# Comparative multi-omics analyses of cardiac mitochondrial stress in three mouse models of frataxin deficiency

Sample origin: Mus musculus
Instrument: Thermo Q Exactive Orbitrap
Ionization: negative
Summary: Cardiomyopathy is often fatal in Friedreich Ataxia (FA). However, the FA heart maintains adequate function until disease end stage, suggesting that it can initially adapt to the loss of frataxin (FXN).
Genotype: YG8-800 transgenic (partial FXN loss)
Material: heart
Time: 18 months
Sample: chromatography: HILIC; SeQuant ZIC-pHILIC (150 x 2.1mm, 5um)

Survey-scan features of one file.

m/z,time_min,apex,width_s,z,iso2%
130.051,7.09,2.7e5,14,-,-
552.192,7.09,4.0e4,9,-,-
470.189,7.09,3.8e4,9,-,-
204.971,7.09,3.1e4,7,-,-
146.966,7.11,1.5e5,11,-,-
128.072,7.11,5.4e4,20,-,-
176.093,7.13,2.7e5,10,-,-
219.087,7.13,2.9e4,12,-,-
234.976,7.13,2.9e4,150,-,-
365.032,7.13,2.9e4,11,-,-
384.153,7.15,4.3e4,9,-,-
513.083,7.15,3.9e4,20,-,-
133.050,7.17,1.4e5,11,-,-
409.085,7.17,4.5e4,16,-,-
432.083,7.17,3.6e4,20,-,-
303.081,7.19,1.4e5,15,-,-
352.051,7.19,6.7e4,16,-,-
149.988,7.19,5.2e4,25,-,-
278.059,7.19,2.9e4,11,-,-
330.069,7.21,1.9e5,16,-,-
478.161,7.21,5.6e4,16,-,-
535.154,7.23,4.1e5,11,1,-
300.106,7.23,3.8e5,15,1,-
303.050,7.23,2.0e5,15,1,39
146.082,7.23,1.6e5,11,-,-
776.247,7.23,5.9e4,9,-,-
365.050,7.23,5.2e4,17,-,-
590.170,7.23,5.1e4,12,-,-
825.216,7.23,4.4e4,9,-,-
327.029,7.23,3.5e4,17,-,-
508.166,7.26,2.8e5,10,1,-
557.136,7.26,2.7e5,11,1,-
459.196,7.26,2.0e5,10,1,-
268.070,7.26,1.2e5,14,-,-
322.077,7.26,1.1e5,14,-,-
445.200,7.26,9.0e4,10,-,-
276.062,7.26,8.9e4,14,-,-
639.139,7.26,7.3e4,15,-,-
219.101,7.26,7.1e4,12,-,-
798.229,7.26,6.1e4,9,1,-
847.198,7.26,4.6e4,11,1,-
803.235,7.26,4.4e4,7,-,-
754.265,7.26,4.1e4,7,-,-
371.058,7.26,3.3e4,20,-,-
429.191,7.26,3.3e4,9,-,-
244.100,7.26,3.2e4,6,-,-
141.012,7.26,2.9e4,34,-,-
319.114,7.26,2.7e4,9,-,-
142.998,7.28,9.2e4,6,-,-
267.062,7.28,6.4e4,12,-,-
318.028,7.28,4.7e4,12,-,-
106.981,7.28,3.7e4,10,-,-
189.031,7.28,3.1e4,154,-,-
615.095,7.28,2.7e4,12,-,-
410.130,7.30,3.2e5,10,1,-
392.120,7.30,3.1e5,11,1,-
325.032,7.30,8.7e4,17,-,-
382.109,7.30,8.2e4,16,-,-
409.146,7.30,7.0e4,11,-,-
221.030,7.30,4.9e4,11,-,-
514.215,7.30,4.4e4,9,-,-
447.054,7.30,3.3e4,16,-,-
579.118,7.30,2.9e4,12,-,-
321.081,7.30,2.8e4,15,-,-
306.156,7.32,1.8e5,11,1,-
203.104,7.32,8.0e4,11,-,-
392.069,7.32,4.5e4,16,-,-
188.056,7.32,4.4e4,14,-,-
138.031,7.32,3.2e4,158,-,-
431.079,7.34,1.9e5,20,-,-
191.079,7.34,3.0e4,10,-,-
407.035,7.36,2.7e4,20,-,-
82.954,7.38,3.3e4,10,-,-
125.900,7.38,2.8e4,13,-,-
142.051,7.40,3.0e5,17,1,-
212.090,7.40,1.2e5,11,-,-
185.043,7.40,4.4e4,11,-,-
334.078,7.40,2.7e4,6,-,-
147.066,7.42,6.3e4,10,-,-
131.054,7.42,3.1e4,17,-,-
215.065,7.42,3.0e4,9,-,-
160.061,7.44,1.0e5,14,-,-
133.051,7.44,8.1e4,12,-,-
242.065,7.44,4.1e4,9,-,-
181.009,7.47,1.2e5,44,-,-
234.135,7.47,3.2e4,10,-,-
262.955,7.47,3.0e4,62,-,-
236.992,7.49,3.5e4,50,-,-
148.007,7.51,4.5e4,13,-,-
196.061,7.51,2.8e4,10,-,-
169.062,7.55,1.6e5,13,-,-
248.021,7.57,6.6e4,10,-,-
234.034,7.57,5.1e4,164,-,-
109.008,7.57,3.0e4,22,-,-
188.000,7.57,2.8e4,10,-,-
358.045,7.60,6.5e4,12,-,-
204.970,7.60,5.9e4,49,-,-
216.088,7.60,3.5e4,13,-,-
250.996,7.62,5.0e4,12,-,-
133.052,7.62,4.9e4,21,-,-
